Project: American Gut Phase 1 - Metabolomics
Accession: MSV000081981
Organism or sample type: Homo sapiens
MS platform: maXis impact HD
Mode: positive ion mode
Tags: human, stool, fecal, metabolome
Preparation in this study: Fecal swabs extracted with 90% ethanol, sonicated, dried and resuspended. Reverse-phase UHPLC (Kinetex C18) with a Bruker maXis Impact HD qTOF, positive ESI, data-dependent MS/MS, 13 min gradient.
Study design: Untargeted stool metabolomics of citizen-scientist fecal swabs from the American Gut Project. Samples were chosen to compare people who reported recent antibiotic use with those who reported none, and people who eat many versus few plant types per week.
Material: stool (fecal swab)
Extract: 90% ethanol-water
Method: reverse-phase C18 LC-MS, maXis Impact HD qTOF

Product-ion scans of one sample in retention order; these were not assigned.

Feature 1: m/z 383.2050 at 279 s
103.0785 [6]; 115.0710 [8]; 143.0510 [7]; 155.1028 [7]; 159.0163 [8]; 163.1505 [6]; 171.1415 [6]; 176.9716 [5]; 203.1512 [8]; 217.1193 [5]; 225.1186 [6]; 262.9257 [7]; 263.1622 [13]; 276.9892 [6]; 279.0651 [4]; 281.0516 [7]; 287.1279 [10]; 303.1375 [5]; 311.1274 [8]; 323.1780 [21]; 349.2745 [6]; 352.1760 [6]; 359.0031 [13]; 362.0237 [7]; 381.2022 [5]; 381.2451 [13]; 383.2079 [100]

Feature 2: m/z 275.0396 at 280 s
81.0675 [4]; 87.9489 [5]; 91.0554 [7]; 97.0334 [11]; 98.8900 [5]; 115.0586 [6]; 124.9988 [8]; 129.0667 [17]; 158.9763 [100]; 159.9772 [5]; 160.9720 [39]; 164.0620 [8]; 205.0954 [10]; 213.0590 [5]; 234.1528 [4]; 240.0368 [6]; 240.0616 [4]; 261.1285 [4]; 273.0958 [6]; 275.0387 [31]

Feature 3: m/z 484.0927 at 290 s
85.0661 [4]; 91.0530 [7]; 116.0574 [5]; 128.0629 [4]; 129.0695 [14]; 133.0792 [5]; 142.0194 [6]; 158.9773 [100]; 159.0176 [8]; 159.9763 [5]; 160.9716 [34]; 162.9711 [8]; 178.1633 [6]; 192.0573 [9]; 202.0891 [5]; 210.0621 [19]; 212.9569 [5]; 226.0367 [4]; 247.1278 [6]; 253.0605 [5]; 275.0386 [63]; 276.0443 [12]; 277.0376 [41]; 278.0406 [10]; 295.1526 [5]; 303.1153 [5]; 341.1216 [5]; 343.1492 [6]; 361.1778 [5]; 391.8207 [6]; 394.2419 [6]; 411.1870 [4]; 436.9814 [4]; 445.7130 [5]; 481.1937 [6]; 481.2664 [10]

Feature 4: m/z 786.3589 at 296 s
93.0702 [7]; 95.0467 [15]; 95.0836 [7]; 119.0792 [7]; 123.0788 [38]; 151.0800 [24]; 153.0905 [7]; 171.1198 [7]; 175.1157 [8]; 180.0808 [7]; 185.1387 [14]; 186.0520 [8]; 191.1015 [12]; 193.1225 [8]; 203.1402 [11]; 231.1385 [27]; 249.1443 [7]; 317.8671 [8]; 347.1042 [15]; 361.1079 [10]; 362.1181 [30]; 383.1142 [7]; 466.1820 [9]; 483.1711 [8]; 487.2608 [7]; 513.2025 [9]; 583.2385 [7]; 736.3193 [12]; 737.3370 [9]; 754.3376 [81]; 755.3301 [32]; 756.3275 [18]; 757.3668 [9]; 768.3656 [9]; 784.3423 [13]; 786.3655 [100]

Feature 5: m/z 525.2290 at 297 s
79.0524 [9]; 89.0604 [15]; 95.0476 [10]; 127.0758 [9]; 131.0848 [25]; 133.0301 [13]; 140.9887 [10]; 145.0928 [9]; 147.1112 [9]; 158.9715 [10]; 164.1511 [11]; 184.0739 [10]; 203.1396 [11]; 220.1091 [9]; 227.9458 [9]; 274.9413 [13]; 304.9948 [10]; 323.1952 [9]; 336.0535 [10]; 396.1028 [12]; 405.1424 [10]; 405.1949 [20]; 412.9986 [10]; 414.1791 [10]; 423.2218 [11]; 425.1824 [10]; 430.1451 [10]; 449.9581 [14]; 451.2778 [12]; 455.4251 [12]; 465.2133 [23]; 466.2186 [14]; 508.0468 [9]; 523.2189 [20]; 523.3348 [20]; 525.2305 [100]

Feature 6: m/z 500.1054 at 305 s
79.0570 [3]; 91.0563 [3]; 115.0536 [3]; 129.0698 [24]; 141.0180 [9]; 144.0824 [4]; 158.9756 [68]; 159.0324 [3]; 159.9764 [8]; 160.9742 [40]; 161.9721 [4]; 162.9718 [8]; 177.9850 [2]; 188.0568 [2]; 205.1010 [3]; 206.0695 [10]; 222.8674 [2]; 224.0772 [74]; 225.0827 [12]; 226.0817 [4]; 240.0724 [3]; 275.0397 [100]; 275.1881 [2]; 275.9991 [3]; 276.0453 [15]; 277.0356 [63]; 278.0393 [7]; 279.0378 [5]; 317.2040 [2]; 433.1676 [2]; 453.0472 [2]; 483.3232 [2]; 498.1025 [8]; 498.2122 [2]; 500.1120 [3]

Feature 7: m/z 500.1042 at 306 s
91.0565 [4]; 115.0540 [3]; 129.0683 [13]; 130.0746 [3]; 141.0186 [6]; 158.9768 [63]; 159.9768 [7]; 160.9415 [4]; 160.9734 [34]; 162.9742 [3]; 166.0748 [2]; 206.0704 [9]; 224.0764 [71]; 225.0754 [4]; 226.0830 [3]; 274.9076 [3]; 275.0398 [100]; 276.0431 [14]; 277.0339 [58]; 278.0394 [6]; 279.0345 [5]; 395.2191 [2]; 421.7230 [2]; 497.2841 [6]; 498.0991 [6]

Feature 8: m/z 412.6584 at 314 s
85.0248 [10]; 105.0690 [12]; 192.0485 [16]; 193.0468 [9]; 195.0359 [9]; 219.0392 [11]; 227.0496 [44]; 228.0519 [19]; 247.0668 [9]; 256.0588 [14]; 257.0672 [19]; 271.0867 [11]; 277.2421 [11]; 279.0752 [36]; 285.0780 [23]; 285.1110 [13]; 293.0874 [11]; 300.9881 [9]; 329.1228 [9]; 361.0983 [13]; 362.1198 [21]; 367.1348 [29]; 369.1881 [11]; 381.0641 [10]; 383.1484 [11]; 395.9859 [11]; 397.1097 [17]; 397.1464 [100]

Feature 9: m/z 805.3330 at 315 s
151.0752 [4]; 293.1381 [5]; 347.1048 [21]; 348.1089 [7]; 369.0867 [30]; 370.0884 [9]; 382.0825 [4]; 383.0883 [100]; 384.0911 [22]; 385.1001 [4]; 436.0735 [4]; 454.0912 [5]; 477.1234 [4]; 505.1661 [4]; 506.1676 [6]; 507.1739 [9]; 534.1603 [4]; 540.1399 [7]; 550.1277 [6]; 564.2080 [4]; 568.1430 [5]; 593.2177 [4]; 662.2833 [24]; 663.2913 [21]; 664.2891 [5]; 716.2959 [23]; 717.3044 [8]; 722.3062 [8]; 748.3195 [30]; 749.3235 [22]; 750.3281 [9]; 754.3268 [4]; 776.3151 [64]; 777.3181 [30]; 778.3264 [8]; 805.3356 [18]

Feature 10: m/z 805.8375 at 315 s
347.1067 [23]; 348.1060 [8]; 362.1139 [8]; 369.0847 [53]; 370.0885 [10]; 382.0789 [7]; 383.0880 [100]; 384.0946 [52]; 385.0985 [11]; 436.0879 [5]; 477.1352 [7]; 506.1723 [10]; 507.1743 [8]; 534.1613 [9]; 535.1620 [8]; 536.1738 [8]; 540.1449 [9]; 550.1268 [8]; 568.1397 [9]; 593.2205 [7]; 662.2904 [23]; 663.2936 [28]; 664.2958 [11]; 716.2936 [27]; 717.2976 [12]; 718.2993 [5]; 722.3019 [9]; 723.3006 [6]; 748.3200 [33]; 749.3290 [34]; 750.3320 [9]; 754.3382 [7]; 776.3157 [81]; 777.3210 [33]; 778.3249 [10]; 805.8357 [25]

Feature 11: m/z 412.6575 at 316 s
97.0636 [7]; 107.0853 [7]; 119.0822 [10]; 125.1010 [8]; 149.1340 [9]; 199.0464 [8]; 209.0372 [8]; 220.0439 [9]; 267.0923 [8]; 278.0717 [8]; 279.0768 [15]; 291.1607 [12]; 351.1807 [25]; 362.1152 [14]; 367.1359 [21]; 383.1497 [7]; 387.1525 [9]; 391.1586 [7]; 396.7831 [7]; 397.1452 [100]; 398.6762 [10]; 400.0724 [12]; 406.1545 [31]; 410.2130 [8]

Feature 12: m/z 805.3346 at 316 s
347.1058 [25]; 348.1044 [8]; 369.0870 [44]; 370.0889 [10]; 383.0887 [100]; 384.0939 [37]; 385.1013 [8]; 447.2412 [9]; 477.1315 [7]; 506.1794 [14]; 507.1758 [14]; 534.1548 [9]; 535.1742 [13]; 537.1904 [6]; 540.1469 [6]; 564.2162 [5]; 568.1559 [5]; 592.2051 [6]; 593.2222 [5]; 634.2868 [5]; 662.2832 [23]; 663.2890 [23]; 664.2828 [5]; 681.2763 [5]; 716.2930 [20]; 717.2973 [10]; 722.3116 [15]; 748.3224 [41]; 749.3300 [40]; 750.3299 [12]; 768.3391 [5]; 776.3157 [87]; 777.3122 [29]; 778.3341 [7]; 786.3571 [6]; 805.3396 [17]

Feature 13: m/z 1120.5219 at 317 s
138.1006 [3]; 197.0626 [3]; 251.1969 [4]; 263.9993 [3]; 369.0818 [7]; 383.0913 [12]; 384.0936 [9]; 451.1718 [4]; 507.1704 [4]; 578.1352 [4]; 635.8793 [4]; 653.2681 [3]; 660.2484 [5]; 662.2796 [7]; 664.2842 [5]; 716.3017 [4]; 717.3007 [5]; 748.3179 [6]; 749.3246 [6]; 750.3754 [4]; 776.3233 [9]; 777.3234 [4]; 778.3198 [4]; 786.3564 [9]; 806.3083 [3]; 808.1988 [4]; 808.3418 [100]; 809.3400 [68]; 810.3270 [9]; 810.3622 [10]; 811.3479 [4]; 855.3790 [3]; 1006.4524 [3]; 1019.2693 [5]; 1041.1820 [4]; 1118.7064 [4]

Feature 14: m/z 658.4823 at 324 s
97.0668 [5]; 115.0767 [6]; 117.0919 [100]; 118.0969 [10]; 147.0871 [5]; 149.1293 [6]; 175.1333 [63]; 176.1338 [8]; 233.1754 [39]; 265.1493 [6]; 291.2157 [10]; 291.2396 [8]; 292.2233 [6]; 301.2129 [6]; 330.2111 [6]; 335.1294 [5]; 349.1754 [5]; 349.2671 [11]; 350.1776 [5]; 351.1424 [5]; 355.1908 [5]; 357.1472 [11]; 358.1379 [6]; 408.7360 [7]; 426.2849 [5]; 435.1024 [5]; 501.3465 [5]; 569.3020 [8]; 581.8809 [5]; 605.0679 [5]; 616.3833 [6]; 655.2817 [6]; 655.3252 [19]; 656.0817 [5]; 656.3458 [11]; 658.4832 [11]

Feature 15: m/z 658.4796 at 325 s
99.0817 [9]; 115.0735 [38]; 117.0905 [100]; 150.1008 [10]; 165.0886 [8]; 170.1092 [11]; 173.1300 [8]; 175.1302 [71]; 176.1384 [10]; 195.1007 [8]; 199.0915 [8]; 218.1144 [9]; 229.1416 [8]; 233.1765 [28]; 234.1785 [11]; 251.1871 [15]; 291.2133 [16]; 292.2234 [12]; 294.1648 [14]; 343.1257 [17]; 349.2664 [31]; 350.2643 [9]; 361.1326 [11]; 368.2704 [13]; 397.1459 [16]; 407.3048 [22]; 415.1944 [8]; 429.3364 [8]; 465.3465 [18]; 554.9109 [11]; 595.2687 [8]; 610.3428 [8]; 637.6904 [9]; 655.2767 [15]; 655.3324 [14]; 658.4869 [10]

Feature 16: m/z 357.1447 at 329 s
99.0438 [6]; 105.0700 [6]; 108.0892 [4]; 109.1116 [5]; 113.0954 [7]; 119.0838 [3]; 133.1034 [3]; 135.0470 [4]; 141.1229 [3]; 143.0845 [4]; 149.0201 [3]; 161.1307 [4]; 163.1427 [4]; 175.1459 [10]; 177.1246 [6]; 187.0297 [5]; 194.1647 [5]; 195.1379 [6]; 201.1474 [6]; 218.1152 [5]; 219.1751 [3]; 259.2266 [3]; 261.1576 [3]; 262.0086 [6]; 269.1320 [8]; 271.1740 [6]; 286.0172 [4]; 314.1805 [3]; 316.1915 [4]; 319.2524 [5]; 331.1861 [4]; 331.2124 [4]; 332.1950 [4]; 341.2619 [4]; 355.2586 [6]; 357.1469 [100]

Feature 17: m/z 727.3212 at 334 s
103.0364 [5]; 107.0840 [6]; 155.1098 [6]; 156.0923 [5]; 166.0895 [5]; 183.1184 [5]; 199.1356 [5]; 209.1352 [12]; 225.1649 [14]; 243.1390 [5]; 260.1120 [6]; 265.1964 [6]; 283.2024 [7]; 285.1799 [7]; 358.1550 [8]; 371.1561 [6]; 382.0929 [9]; 406.0947 [6]; 441.2484 [6]; 458.7468 [6]; 485.2603 [11]; 505.2915 [6]; 534.5587 [7]; 545.2663 [8]; 547.2851 [5]; 605.4373 [6]; 606.3013 [8]; 607.2677 [7]; 611.6613 [6]; 640.0391 [7]; 665.3138 [10]; 667.2993 [22]; 668.3123 [11]; 725.3413 [66]; 725.4260 [7]; 727.3175 [100]

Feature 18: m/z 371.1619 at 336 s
91.0539 [8]; 131.0937 [10]; 147.1208 [6]; 158.9999 [6]; 174.9778 [7]; 177.0894 [6]; 186.0284 [8]; 187.1487 [5]; 193.1388 [8]; 205.1582 [5]; 265.2162 [6]; 269.1286 [5]; 278.0493 [7]; 279.2354 [10]; 297.9968 [8]; 328.1667 [7]; 328.2008 [13]; 330.0579 [5]; 339.0385 [7]; 347.2070 [4]; 350.0213 [5]; 358.0036 [9]; 369.2814 [9]; 369.3125 [7]; 371.1651 [100]

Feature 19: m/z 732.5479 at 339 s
89.0575 [7]; 103.0781 [7]; 117.0906 [13]; 171.1217 [6]; 175.1255 [15]; 189.1129 [8]; 199.1258 [9]; 227.1967 [8]; 261.1388 [7]; 268.9993 [6]; 297.1843 [15]; 307.1962 [10]; 311.2196 [13]; 313.1848 [12]; 353.8951 [7]; 371.1602 [22]; 373.2521 [7]; 401.1793 [8]; 402.9669 [6]; 420.1888 [7]; 433.2943 [7]; 461.3504 [8]; 479.1892 [7]; 485.3586 [6]; 497.2481 [9]; 600.0657 [9]; 600.8488 [6]; 614.8345 [9]; 715.3452 [7]; 715.5178 [18]; 716.5394 [10]; 723.3611 [7]; 728.2641 [8]; 729.3093 [11]; 729.4542 [7]; 732.5549 [100]

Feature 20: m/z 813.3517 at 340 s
123.0897 [13]; 142.0780 [10]; 181.0965 [16]; 185.1291 [14]; 195.1163 [18]; 210.1353 [18]; 229.1511 [10]; 251.1800 [23]; 269.1924 [10]; 293.0624 [10]; 311.1987 [13]; 350.2719 [9]; 371.1592 [12]; 379.1399 [16]; 419.1703 [15]; 476.2233 [11]; 508.2301 [9]; 629.3568 [10]; 633.3222 [12]; 673.3365 [10]; 693.3018 [18]; 729.3771 [13]; 732.3336 [12]; 747.3002 [11]; 749.3096 [15]; 750.3125 [10]; 752.4935 [12]; 753.3174 [25]; 754.3345 [13]; 755.3239 [10]; 791.5020 [11]; 802.5388 [9]; 809.3430 [17]; 811.3777 [40]; 811.5362 [17]; 813.3605 [100]

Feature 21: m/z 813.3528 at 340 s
86.0980 [4]; 129.0717 [4]; 135.0855 [3]; 144.0896 [5]; 157.1030 [3]; 165.0918 [4]; 195.1182 [5]; 205.1266 [3]; 252.1814 [9]; 271.1340 [4]; 293.1839 [5]; 311.2064 [7]; 312.2109 [4]; 330.1387 [4]; 432.2708 [5]; 467.2071 [5]; 529.2698 [4]; 577.6453 [4]; 633.2722 [4]; 691.3167 [5]; 733.3624 [7]; 744.9026 [4]; 751.0534 [4]; 751.3677 [4]; 753.3318 [22]; 753.4734 [4]; 754.3279 [6]; 754.3818 [5]; 755.3729 [4]; 790.0974 [4]; 809.3513 [6]; 810.2700 [4]; 810.9533 [5]; 811.2850 [4]; 811.3688 [23]; 813.3514 [100]

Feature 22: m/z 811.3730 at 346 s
131.0861 [13]; 133.0848 [10]; 133.1001 [10]; 174.1405 [7]; 180.1187 [6]; 186.1358 [7]; 195.1155 [7]; 237.0754 [10]; 247.1128 [7]; 369.0907 [7]; 385.0916 [6]; 451.2368 [7]; 490.3091 [6]; 498.9054 [6]; 512.2615 [6]; 571.2823 [7]; 573.3069 [8]; 631.2963 [7]; 631.3257 [11]; 683.4240 [6]; 693.3127 [7]; 702.0649 [6]; 717.7318 [7]; 751.3553 [13]; 752.3472 [12]; 753.3495 [6]; 753.3774 [9]; 763.3477 [7]; 777.3228 [9]; 786.4063 [9]; 805.0366 [6]; 808.3360 [11]; 809.0696 [6]; 809.1741 [21]; 809.3511 [13]; 811.3658 [100]

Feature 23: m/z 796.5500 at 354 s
117.0952 [5]; 133.0895 [6]; 138.9514 [5]; 144.0800 [10]; 175.1014 [3]; 177.1197 [4]; 189.1256 [4]; 203.1851 [4]; 221.1368 [3]; 269.2388 [4]; 281.2521 [4]; 331.8603 [5]; 335.1044 [5]; 346.1059 [3]; 359.1723 [4]; 386.1817 [3]; 435.2473 [4]; 525.2923 [4]; 621.9730 [4]; 647.3309 [5]; 659.4189 [3]; 671.1158 [4]; 675.0646 [3]; 676.3979 [4]; 679.0225 [5]; 705.4018 [4]; 716.5170 [5]; 738.3750 [4]; 743.0132 [4]; 771.0301 [4]; 792.4086 [4]; 792.5912 [6]; 794.1332 [5]; 794.5967 [3]; 795.0011 [3]; 796.5477 [100]

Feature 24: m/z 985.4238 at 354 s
99.9821 [5]; 121.0632 [5]; 123.0820 [5]; 195.1143 [5]; 239.1422 [5]; 257.1497 [5]; 297.1792 [7]; 350.6599 [6]; 393.2164 [5]; 401.1766 [5]; 423.2484 [7]; 506.2526 [5]; 513.2289 [6]; 524.3046 [5]; 557.2188 [5]; 574.7698 [8]; 623.3260 [7]; 644.0045 [6]; 646.3193 [5]; 683.3555 [5]; 685.3136 [11]; 723.4127 [5]; 739.8712 [5]; 743.3604 [6]; 782.9462 [10]; 864.4037 [10]; 865.3917 [8]; 866.3812 [6]; 908.6480 [9]; 923.4080 [7]; 924.4050 [5]; 925.3943 [17]; 945.0426 [5]; 983.4570 [30]; 983.6301 [5]; 985.4312 [100]

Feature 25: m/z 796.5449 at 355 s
89.0583 [3]; 95.0850 [3]; 133.0882 [5]; 149.0249 [3]; 155.1012 [3]; 186.0857 [3]; 191.1395 [5]; 202.9641 [3]; 203.1108 [3]; 215.1844 [4]; 223.1341 [3]; 301.2191 [3]; 338.1818 [3]; 344.8933 [3]; 348.1012 [3]; 354.1585 [3]; 363.2054 [3]; 378.2331 [3]; 388.1514 [3]; 401.2380 [4]; 439.2241 [3]; 446.2950 [3]; 528.0390 [3]; 579.3347 [3]; 614.2972 [4]; 643.1351 [4]; 675.3311 [3]; 713.3115 [3]; 719.6110 [5]; 725.7274 [4]; 762.3173 [3]; 781.7296 [3]; 782.5485 [3]; 794.0112 [3]; 794.4761 [5]; 796.5516 [100]

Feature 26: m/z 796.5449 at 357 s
89.0584 [3]; 115.9569 [3]; 195.1368 [3]; 203.1649 [4]; 239.1528 [3]; 257.2106 [3]; 265.1711 [3]; 289.2139 [3]; 345.1177 [5]; 385.1724 [6]; 386.8062 [3]; 391.2714 [4]; 533.2444 [3]; 536.8423 [3]; 551.0673 [3]; 554.6495 [4]; 555.2946 [4]; 589.1575 [3]; 655.4208 [3]; 675.0503 [3]; 677.2615 [4]; 678.6949 [5]; 693.7179 [3]; 695.3199 [3]; 742.8969 [3]; 768.5334 [3]; 775.3812 [3]; 777.5817 [3]; 792.5910 [6]; 792.9568 [3]; 793.5664 [13]; 794.1627 [3]; 794.4672 [4]; 794.5602 [6]; 794.7979 [3]; 796.5486 [100]

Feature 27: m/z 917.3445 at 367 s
149.0244 [16]; 193.0487 [10]; 385.0939 [9]; 577.1346 [100]; 578.1421 [30]; 579.1409 [12]; 857.5038 [2]

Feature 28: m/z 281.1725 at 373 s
89.0669 [6]; 95.0820 [3]; 98.1044 [3]; 99.0828 [2]; 108.0918 [3]; 134.1037 [3]; 135.1158 [5]; 184.0732 [3]; 264.2547 [3]; 281.1734 [100]

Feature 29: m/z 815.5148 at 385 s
89.0606 [2]; 113.9483 [1]; 133.0869 [2]; 177.1137 [1]; 182.0897 [1]; 183.1000 [1]; 184.0764 [1]; 194.1367 [1]; 199.0946 [2]; 221.1386 [1]; 243.1251 [1]; 287.1460 [2]; 291.2288 [1]; 384.7687 [1]; 419.2209 [1]; 435.2175 [1]; 479.2436 [1]; 495.2783 [1]; 523.2684 [1]; 551.3126 [1]; 729.3993 [3]; 730.3989 [1]; 731.4172 [1]; 743.4092 [1]; 751.3872 [1]; 756.4767 [1]; 811.3209 [1]; 811.4041 [3]; 811.4453 [2]; 811.4984 [1]; 811.5609 [2]; 812.4189 [2]; 812.5698 [2]; 813.0126 [1]; 813.5336 [1]; 815.5125 [100]

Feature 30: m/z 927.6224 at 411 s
89.0608 [3]; 133.0873 [1]; 159.1217 [1]; 171.1168 [2]; 176.1521 [1]; 177.1161 [2]; 187.1484 [1]; 195.1162 [1]; 505.3354 [1]; 506.3312 [1]; 565.3478 [3]; 565.3964 [1]; 625.3638 [1]; 685.3938 [2]; 743.4623 [1]; 744.4087 [1]; 745.4133 [3]; 746.4188 [2]; 805.4443 [2]; 863.4645 [1]; 864.4864 [1]; 865.4554 [4]; 866.4578 [2]; 867.4507 [1]; 867.4834 [1]; 868.4744 [1]; 906.6447 [1]; 923.4994 [2]; 923.6820 [5]; 924.5098 [3]; 924.6070 [1]; 924.6647 [3]; 925.3743 [1]; 925.4733 [26]; 925.6903 [1]; 927.6228 [100]
